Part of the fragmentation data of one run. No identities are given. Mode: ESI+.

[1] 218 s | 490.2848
mass/charge;Abundance
87.0481;13.8
89.0475;14.3
89.0621;94.7
90.0595;19.6
103.0764;54.5
103.1061;17.5
104.0790;14.3
107.0623;15.3
117.0936;18.5
124.0861;18.0
133.0677;17.5
133.0866;100.0
135.1015;16.9
147.1012;68.3
168.1446;15.3
173.1000;14.3
177.1129;33.3
188.1001;18.5
199.1210;17.5
205.0528;14.3
213.1793;14.8
218.0363;19.6
221.1497;20.6
232.1247;19.0
239.0848;15.9
240.1484;19.0
254.1446;15.3
261.0999;15.3
265.1541;15.9
298.1988;14.8
329.1897;14.3
339.9754;14.3
350.1296;15.9
359.9986;16.4
481.0983;13.8
487.8078;14.8

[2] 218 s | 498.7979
mass/charge;Abundance
89.0592;53.7
103.0747;100.0
133.0885;61.2
134.0896;27.6
166.0954;27.6
185.0588;25.4
187.0281;25.4
188.1055;29.9
189.0449;22.4
189.1174;23.9
195.1014;26.1
217.1227;23.1
221.1391;22.4
259.1695;23.1
271.1216;21.6
284.1751;27.6
323.0937;24.6
327.8397;34.3
340.3280;22.4
353.3903;23.9
393.2077;25.4
441.1468;28.4
478.7511;23.9
490.2695;22.4
498.8006;48.5

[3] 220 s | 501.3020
mass/charge;Abundance
87.0497;22.0
88.0485;18.1
89.0584;15.3
103.0763;57.6
104.0788;16.4
115.0760;20.3
133.0857;100.0
147.1030;29.9
149.1082;31.1
175.0808;13.6
175.0993;15.8
177.1142;75.7
195.1233;15.8
199.1244;14.1
213.0742;13.6
216.9257;14.7
218.0976;17.5
219.0751;17.5
221.1358;24.3
237.1330;14.1
240.1294;17.5
245.8724;21.5
256.0239;19.8
257.0637;15.8
265.1653;26.0
308.8982;16.9
329.2071;20.3
339.1197;14.7
371.8758;16.4
384.8601;14.7
397.2054;15.8
418.1083;15.3
441.1512;52.5
442.2903;19.8
456.1470;14.1
499.2513;14.1

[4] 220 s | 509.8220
mass/charge;Abundance
89.0618;93.6
103.0749;87.8
107.0703;44.3
113.0635;23.6
117.0929;45.7
133.0877;100.0
134.0868;42.1
147.1040;45.0
150.9768;23.6
151.0878;27.9
155.0994;22.9
177.1127;53.6
178.1181;35.0
182.1065;26.4
193.1062;27.9
194.1370;23.6
207.1317;30.0
221.1048;30.7
221.1333;27.1
239.1521;30.0
243.1694;27.1
253.1627;30.0
261.1444;24.3
283.1792;24.3
306.8715;21.4
320.1537;23.6
375.2437;20.7
411.2588;21.4
415.0801;30.0
431.9480;21.4
464.1668;21.4
482.2555;25.0
492.0971;22.1
498.4987;20.7
507.4986;46.4

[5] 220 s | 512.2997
mass/charge;Abundance
89.0398;12.8
89.0592;45.5
95.1216;12.4
103.0760;100.0
117.0921;21.9
121.0894;13.6
133.0870;83.9
134.0893;12.4
147.1016;22.7
148.1156;15.3
151.0820;15.3
166.0873;31.0
177.2005;12.8
195.1113;15.3
210.0819;12.4
210.1149;13.2
219.1223;15.3
221.1359;22.3
237.1668;12.4
243.1445;14.9
254.1443;14.1
261.1649;13.2
303.8161;12.0
328.2141;13.6
352.2001;15.7
408.2676;12.8
442.2484;13.2
463.2477;12.8
507.4828;24.0
508.0082;14.5
509.8322;16.9
509.9986;16.5
510.3163;18.2
512.2938;20.3

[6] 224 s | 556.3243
mass/charge;Abundance
89.0587;41.6
103.0766;100.0
104.0762;39.6
107.0724;22.7
115.0760;18.8
117.0973;39.0
118.0928;20.8
133.0866;79.9
134.0907;22.1
147.1024;70.1
151.0820;19.5
177.1114;18.8
182.1012;24.7
191.1252;27.3
193.1089;18.2
194.9926;18.8
219.1253;19.5
221.1362;41.6
222.1484;22.1
232.1224;32.5
239.1398;18.8
276.8468;29.2
294.6803;18.8
298.1707;20.1
298.6730;25.3
305.1714;22.1
321.9344;19.5
341.1858;25.3
384.1807;19.5
393.2583;20.1
397.2293;23.4
398.0275;20.1
457.1642;18.8
521.3632;20.1
523.2839;20.8
556.3183;26.0

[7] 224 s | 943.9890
mass/charge;Abundance
203.1150;8.1
242.1612;18.6
272.1353;17.4
285.0279;10.5
314.8983;12.8
346.0901;14.5
369.2154;12.8
373.1173;19.2
379.0920;12.8
417.0869;13.4
526.8524;4.7
530.0570;8.7
535.7622;14.0
546.9475;19.8
563.3416;9.3
568.8949;14.0
573.2733;6.4
576.9363;9.9
603.8386;15.7
617.1980;12.8
623.5073;12.8
646.3131;16.3
651.8688;20.3
710.1234;16.3
712.1467;8.7
770.7158;7.6
789.3034;8.1
812.8237;12.2
813.3121;11.6
834.8470;12.2
844.9240;8.1
847.0497;7.0
853.0010;6.4
856.2322;8.7
896.5788;7.6
943.9971;100.0

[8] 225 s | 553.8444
mass/charge;Abundance
89.0596;55.3
91.0733;26.0
103.0779;66.7
117.0994;28.5
118.0950;23.6
133.0860;100.0
135.1036;29.3
137.0550;21.1
147.1039;30.1
163.0269;26.0
173.0944;25.2
177.1130;32.5
178.1163;21.9
195.1233;24.4
210.1137;26.8
221.1344;39.8
242.0930;19.5
243.1166;23.6
269.1441;21.1
279.0913;23.6
297.1915;20.3
298.1673;29.3
306.0383;26.8
323.2133;22.8
331.1721;19.5
380.2173;27.6
397.2452;25.2
408.1953;20.3
420.1183;23.6
441.2649;26.8
501.4806;23.6
518.8925;25.2
527.9729;19.5
530.9744;23.6
536.2786;19.5
552.2137;20.3

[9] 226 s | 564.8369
mass/charge;Abundance
89.0592;70.0
103.0413;31.1
103.0610;28.9
103.0762;34.4
104.0769;34.4
117.0908;27.8
133.0606;35.5
133.0869;100.0
147.0999;57.8
176.0969;45.6
177.1147;33.3
199.1217;36.7
203.0895;27.8
207.0621;30.0
221.1316;27.8
221.1582;34.4
225.0848;40.0
228.1426;30.0
247.1514;40.0
252.1639;32.2
253.1452;30.0
293.0895;26.7
305.1611;27.8
308.1428;32.2
310.2018;32.2
311.1987;26.7
336.8609;30.0
349.2130;27.8
362.2195;27.8
379.1425;30.0
422.1496;38.9
478.0186;31.1
498.6040;44.4
529.3926;34.4
547.3250;28.9
563.2851;66.7

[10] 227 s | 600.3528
mass/charge;Abundance
89.0542;24.3
91.0657;23.6
103.0757;93.3
117.0903;25.0
133.0674;20.3
133.0850;100.0
135.0897;18.2
147.1019;60.8
147.1308;28.4
148.1069;18.9
151.0845;25.0
159.1196;19.6
177.0863;20.3
177.0940;17.6
177.1121;80.4
178.1110;18.2
195.1094;18.9
217.1243;29.7
221.1428;18.9
239.1460;18.2
246.1630;23.6
257.1532;18.9
265.1471;17.6
265.1828;20.9
266.1631;25.0
280.7006;20.3
315.8320;20.3
331.2011;17.6
344.7688;19.6
347.2211;18.9
355.1102;22.3
416.8429;17.6
537.2891;17.6
578.8466;18.9
597.8588;18.9
598.3702;19.6

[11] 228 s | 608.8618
mass/charge;Abundance
87.0431;38.2
89.0606;31.5
103.0753;86.5
133.0856;58.4
134.0849;30.3
147.1024;89.9
177.1099;100.0
188.1025;40.5
191.1258;30.3
237.1302;38.2
265.1603;43.8
268.0901;29.2
271.1213;31.5
276.1517;34.8
281.1614;31.5
299.8101;43.8
309.1926;28.1
314.0051;28.1
327.2051;36.0
339.1090;48.3
341.1438;33.7
343.1772;29.2
380.8081;31.5
395.2238;39.3
520.7591;38.2
536.5743;49.4
562.0336;28.1
570.7732;46.1
597.8447;33.7
600.3632;56.2
600.8381;42.7
602.8510;50.6
606.3914;36.0
608.8635;85.4

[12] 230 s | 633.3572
mass/charge;Abundance
89.0613;9.8
89.0774;6.9
103.0752;19.6
116.0781;9.8
133.0883;8.7
151.0835;10.3
155.1033;12.2
175.0678;10.1
177.1140;7.7
179.1278;6.9
183.0808;7.4
219.1283;6.6
221.1434;6.6
265.1569;8.5
295.0840;7.7
305.1438;7.4
318.6982;8.7
319.1748;8.5
339.2740;7.9
352.2041;10.3
362.1021;9.0
373.1559;6.9
404.3580;8.2
424.2759;14.6
524.8707;6.6
535.9791;7.7
538.8646;8.7
559.6705;9.3
572.2108;6.9
606.1411;6.9
622.8762;6.9
630.3638;8.7
630.8370;8.7
630.8798;7.7
631.3858;18.0
633.3598;100.0

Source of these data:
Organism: Homo sapiens
Mass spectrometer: maXis
Sample: material: skin swab, upper back; method: reverse phase C18, positive ESI, Maxis Impact II; time: Week 6; clinical group: healthy
Data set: Lululemon clothes study
